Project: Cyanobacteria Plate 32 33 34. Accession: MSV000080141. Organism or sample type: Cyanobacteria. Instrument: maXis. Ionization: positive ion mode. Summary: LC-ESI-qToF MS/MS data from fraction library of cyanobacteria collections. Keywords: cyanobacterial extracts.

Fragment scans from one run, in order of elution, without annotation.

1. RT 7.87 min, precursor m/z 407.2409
Major: 407.2406
Moderate: 195.1225
Minor: 133.0860; 177.1133; 196.1284; 327.2292; 328.2382; 391.3429

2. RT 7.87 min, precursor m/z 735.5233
Major: 735.5235
Minor: 105.0421; 407.2457; 408.2466; 435.2361; 436.2426; 462.2045; 571.3977; 731.4304; 731.5756; 732.4291; 732.5693; 733.3844; 733.4202

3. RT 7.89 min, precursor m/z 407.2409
Major: 407.2405
Moderate: 195.1220
Minor: 133.0907; 177.1022; 196.1225; 209.1411; 327.2288

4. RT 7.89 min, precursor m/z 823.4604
Major: 823.4626
Moderate: 307.2294; 491.2619; 523.2485; 575.3043; 777.4216
Minor: 243.0810; 269.0425; 308.2382; 339.1934; 357.2035; 359.2619; 373.2449; 492.2644; 561.2650; 778.4219; 821.4305; 821.4882

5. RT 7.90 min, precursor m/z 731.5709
Major: 729.4190
Minor: 120.0881; 133.0868; 141.1644; 169.1047; 237.1644; 313.2751; 315.1899; 407.2367; 553.3973; 713.5255; 714.5437; 727.2587; 731.5734

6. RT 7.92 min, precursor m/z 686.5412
Major: 686.5419
Moderate: 271.2647
Minor: 103.0759; 141.1614; 183.1146; 219.1619; 313.2713; 553.4302; 593.4595; 669.5185; 670.5089; 683.3760; 683.4429; 684.3904; 684.4380

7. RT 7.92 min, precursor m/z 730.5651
Major: 730.5653
Moderate: 133.0844; 241.1546; 307.2281; 369.2910; 409.2469; 713.5526; 714.5344; 727.4515
Minor: 553.3906; 726.4706; 728.4603

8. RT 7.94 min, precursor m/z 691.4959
Major: 691.4965
Minor: 135.1155; 145.1012; 179.1116; 254.1018; 265.1227; 413.2633; 461.2812; 462.2950; 687.4024; 687.5301; 688.5550; 689.4045; 689.5134

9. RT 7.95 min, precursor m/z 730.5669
Major: 730.5664
Moderate: 131.0812; 133.0840; 150.0620
Minor: 105.0677; 149.0615; 310.2373; 313.2779; 553.3770

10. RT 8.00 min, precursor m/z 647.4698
Major: 647.4683
Minor: 129.0744; 133.0961; 141.0651; 158.1178; 179.1076; 305.2125; 394.3280; 451.4532; 644.5233

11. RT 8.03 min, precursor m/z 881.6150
Major: 881.6165
Moderate: 878.6664
Minor: 161.1155; 262.1907; 321.1576; 511.3041; 512.3029; 877.6655; 878.5095; 879.5108

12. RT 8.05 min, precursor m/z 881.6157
Major: 881.6135
Minor: 177.1160; 319.2354; 511.2970; 511.3558; 877.6654; 878.6641; 879.5267

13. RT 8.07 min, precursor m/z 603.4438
Major: 603.4438
Minor: 149.1026; 158.1171; 260.2425; 295.2063; 297.2225; 301.1411; 305.2469; 328.2382; 548.2365; 587.3250; 600.4890; 601.4335

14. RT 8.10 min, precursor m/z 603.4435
Major: 603.4431
Minor: 105.0684; 121.0986; 157.1004; 273.0912; 273.2680; 297.2250; 301.1389; 302.1422; 305.2147; 312.2146; 443.2726; 547.2311; 583.4678; 588.5337; 600.4995; 601.3431; 601.4473

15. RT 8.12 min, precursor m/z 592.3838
Major: 149.0595; 592.3839
Minor: 105.0337; 106.0352; 119.0480; 121.0630; 147.0786; 150.0628; 233.1893; 277.2136; 278.2258; 281.1402; 411.3576; 412.3660; 463.2289; 481.2411; 575.3643; 590.3980

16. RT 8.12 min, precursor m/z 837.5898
Major: 837.5881
Minor: 157.0614; 277.2146; 309.2356; 376.3142; 421.2950; 607.4440; 833.6350; 834.6407; 835.4459; 835.4988; 835.6335

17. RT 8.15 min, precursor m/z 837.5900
Major: 837.5898
Minor: 141.0518; 149.0611; 173.1160; 307.2223; 309.2774; 369.2439; 421.2956; 423.2682; 437.2709; 511.3047; 639.4197; 675.4361; 833.4617; 833.6398; 834.6415; 835.5035; 835.6597

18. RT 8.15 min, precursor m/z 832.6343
Major: 832.6345
Minor: 117.0893; 125.0996; 133.0842; 157.1245; 177.1118; 271.2630; 309.2383; 421.2985; 437.2966; 511.2990; 598.2120; 641.4936; 815.6105; 816.6085; 828.4722; 829.5001

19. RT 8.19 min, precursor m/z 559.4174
Major: 559.4170
Minor: 284.2908; 325.2692; 326.2721; 384.2463; 538.5168; 539.5099; 556.5193; 557.3887; 557.4702; 557.5194

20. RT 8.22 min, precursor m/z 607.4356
Major: 591.2630; 604.4510; 607.4354
Moderate: 119.0880; 145.0970; 147.1171; 207.1128; 307.2296; 359.2546; 423.2681; 476.2178; 489.2297; 499.2157; 549.2480; 559.2339; 588.5387; 589.5336; 605.4114

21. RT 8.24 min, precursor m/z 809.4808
Major: 809.4807
Moderate: 491.2625
Minor: 129.0695; 147.1151; 173.1296; 201.1218; 307.2250; 492.2542; 507.2553; 508.2562; 543.2914; 559.2884; 629.4767; 805.4467; 806.3928; 806.4561; 807.4719; 807.5397

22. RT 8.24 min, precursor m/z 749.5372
Major: 749.5382
Minor: 179.0762; 191.1026; 259.1980; 313.2694; 437.2809; 469.3269; 745.5168; 745.5822; 746.5255; 747.5258

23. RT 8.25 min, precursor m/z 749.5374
Major: 749.5381
Minor: 135.1164; 185.1323; 211.1442; 241.1975; 369.2666; 437.2944; 745.5188; 745.5875; 746.4625; 746.5457; 747.5040

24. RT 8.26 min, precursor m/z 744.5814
Major: 744.5828
Minor: 133.0828; 141.0526; 161.1207; 173.0788; 183.2093; 184.0718; 223.1440; 271.2652; 307.1924; 315.2823; 437.2873; 511.3028; 512.3073; 567.3883; 593.4587; 727.5555; 728.5621

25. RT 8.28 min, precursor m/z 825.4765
Major: 825.4774
Moderate: 491.2616; 697.3909; 779.4330
Minor: 243.0824; 301.0895; 315.1064; 373.1122; 447.1975; 492.2641; 521.2331; 563.2853; 615.3154; 698.3981; 737.4297; 738.4238; 808.4708; 823.4601

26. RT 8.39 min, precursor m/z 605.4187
Major: 603.4430
Moderate: 160.0776; 173.1272; 335.2198; 485.2293; 531.2391; 550.2590; 559.2383; 591.2550; 605.4180
Minor: 141.0705; 145.1043; 161.0947; 264.2612; 522.2140; 549.2459; 588.5333; 589.4304

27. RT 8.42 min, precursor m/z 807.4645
Major: 807.4658
Moderate: 491.2610
Minor: 145.1022; 183.1140; 199.1481; 215.1786; 233.1863; 307.2274; 308.2292; 339.1945; 492.2655; 505.2398; 507.2574; 543.2917; 557.2703; 559.2885; 607.4371; 608.4368

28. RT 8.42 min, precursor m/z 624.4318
Major: 622.0287
Moderate: 307.2270; 373.2391; 605.4251
Minor: 109.0998; 131.0841; 133.0992; 135.1137; 144.0936; 145.1029; 173.1337; 215.1726; 233.1871; 289.9439; 321.2035; 413.9740; 455.9897; 540.0089

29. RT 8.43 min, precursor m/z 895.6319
Major: 895.6342
Minor: 129.0896; 177.1107; 251.1757; 437.2807; 448.3211; 459.2647; 487.3175; 511.2954; 575.2817; 696.4294; 697.4160; 825.4713; 827.4932; 891.6771; 892.4877; 892.6829

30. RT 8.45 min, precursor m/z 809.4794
Major: 807.4642; 809.4807
Moderate: 491.2612
Minor: 117.0932; 161.1166; 217.1201; 243.0851; 287.1612; 399.2062; 437.2886; 492.2637; 505.2449; 507.2538; 543.2954; 558.2774; 559.2854; 560.2859; 807.5778
